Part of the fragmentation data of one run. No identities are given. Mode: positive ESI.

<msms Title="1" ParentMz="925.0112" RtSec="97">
<peak_mz>565.9688 677.9749 789.9894 922.0093 923.0145</peak_mz>
<intensity>3 4 7 100 42</intensity>
</msms>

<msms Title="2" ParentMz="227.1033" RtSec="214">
<peak_mz>145.0178 154.0644 155.0647 163.0282 181.0758 182.0792 199.0846 200.0945</peak_mz>
<intensity>11 24 12 7 100 11 41 9</intensity>
</msms>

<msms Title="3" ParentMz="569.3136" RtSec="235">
<peak_mz>117.9602 569.3134</peak_mz>
<intensity>3 100</intensity>
</msms>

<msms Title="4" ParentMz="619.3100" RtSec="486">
<peak_mz>499.3590 500.3620 619.3067</peak_mz>
<intensity>8 4 100</intensity>
</msms>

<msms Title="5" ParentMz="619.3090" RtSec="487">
<peak_mz>499.3575 539.3495 617.3834 619.3089</peak_mz>
<intensity>11 4 4 100</intensity>
</msms>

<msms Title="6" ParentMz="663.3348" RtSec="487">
<peak_mz>371.1570 543.3838 544.3998 663.3346</peak_mz>
<intensity>4 12 6 100</intensity>
</msms>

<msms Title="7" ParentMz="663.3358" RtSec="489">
<peak_mz>543.3855 663.3348</peak_mz>
<intensity>10 100</intensity>
</msms>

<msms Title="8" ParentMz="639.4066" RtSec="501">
<peak_mz>199.0937 639.4075</peak_mz>
<intensity>2 100</intensity>
</msms>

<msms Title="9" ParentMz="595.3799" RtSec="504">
<peak_mz>595.3809</peak_mz>
<intensity>100</intensity>
</msms>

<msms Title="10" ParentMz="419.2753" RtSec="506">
<peak_mz>155.0660 293.1324 297.2747 298.2790 419.2755</peak_mz>
<intensity>5 5 16 10 100</intensity>
</msms>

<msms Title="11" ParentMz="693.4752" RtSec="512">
<peak_mz>693.2690 693.3629 693.4753</peak_mz>
<intensity>1 1 100</intensity>
</msms>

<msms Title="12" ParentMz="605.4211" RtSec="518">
<peak_mz>261.2160 605.4222</peak_mz>
<intensity>5 100</intensity>
</msms>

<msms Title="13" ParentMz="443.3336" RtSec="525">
<peak_mz>296.3276 309.2764 310.2856 385.1741 443.3341</peak_mz>
<intensity>3 8 3 2 100</intensity>
</msms>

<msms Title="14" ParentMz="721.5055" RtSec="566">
<peak_mz>283.2624 721.5059</peak_mz>
<intensity>1 100</intensity>
</msms>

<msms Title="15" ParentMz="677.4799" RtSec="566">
<peak_mz>283.2521 677.4801</peak_mz>
<intensity>2 100</intensity>
</msms>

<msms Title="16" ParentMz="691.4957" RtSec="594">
<peak_mz>691.4936</peak_mz>
<intensity>100</intensity>
</msms>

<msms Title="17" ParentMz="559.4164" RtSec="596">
<peak_mz>557.3631 559.4163</peak_mz>
<intensity>2 100</intensity>
</msms>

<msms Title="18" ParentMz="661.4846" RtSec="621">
<peak_mz>523.3612 661.4842</peak_mz>
<intensity>4 100</intensity>
</msms>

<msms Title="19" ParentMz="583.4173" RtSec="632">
<peak_mz>255.2319 256.2277 283.2603 583.4166</peak_mz>
<intensity>12 6 18 100</intensity>
</msms>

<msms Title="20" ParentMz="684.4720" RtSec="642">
<peak_mz>117.0904 133.0839 144.0768 166.0905 177.1117 188.1029 377.2172</peak_mz>
<intensity>44 90 100 68 88 48 58</intensity>
</msms>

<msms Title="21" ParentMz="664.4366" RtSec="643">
<peak_mz>144.0757 188.1034 463.2409 664.4368</peak_mz>
<intensity>6 6 7 100</intensity>
</msms>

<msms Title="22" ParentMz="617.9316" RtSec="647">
<peak_mz>133.0858 144.0741 166.0890 177.1109 188.1041 210.1107 221.1393 333.1780 377.2134 421.2343 615.4354</peak_mz>
<intensity>77 55 54 83 53 69 54 34 75 34 100</intensity>
</msms>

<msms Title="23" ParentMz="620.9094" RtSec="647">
<peak_mz>133.0879 144.0749 166.0882 177.1096 215.1276 333.1840 377.2115 620.9104</peak_mz>
<intensity>6 7 9 5 7 6 5 100</intensity>
</msms>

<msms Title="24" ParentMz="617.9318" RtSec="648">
<peak_mz>102.0703 117.0929 133.0849 144.0759 166.0951 177.1124 188.0981 221.1348 377.2146 615.4549</peak_mz>
<intensity>38 41 100 82 38 76 38 42 55 35</intensity>
</msms>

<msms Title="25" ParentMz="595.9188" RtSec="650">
<peak_mz>124.0819 133.0849 144.0764 166.0889 177.1118 188.1031 210.1126 333.1867 377.2137</peak_mz>
<intensity>75 85 48 100 90 67 48 63 56</intensity>
</msms>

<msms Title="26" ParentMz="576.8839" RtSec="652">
<peak_mz>133.0869 144.0759 215.1256 576.8824</peak_mz>
<intensity>10 14 15 100</intensity>
</msms>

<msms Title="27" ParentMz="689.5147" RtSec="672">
<peak_mz>689.5140</peak_mz>
<intensity>100</intensity>
</msms>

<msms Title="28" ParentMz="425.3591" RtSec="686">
<peak_mz>424.4862 425.3571 425.4839</peak_mz>
<intensity>13 100 5</intensity>
</msms>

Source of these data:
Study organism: Homo sapiens
Acquired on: maXis
Health: asthma
Material: child mattress dust
Data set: Mattress Dust
Repository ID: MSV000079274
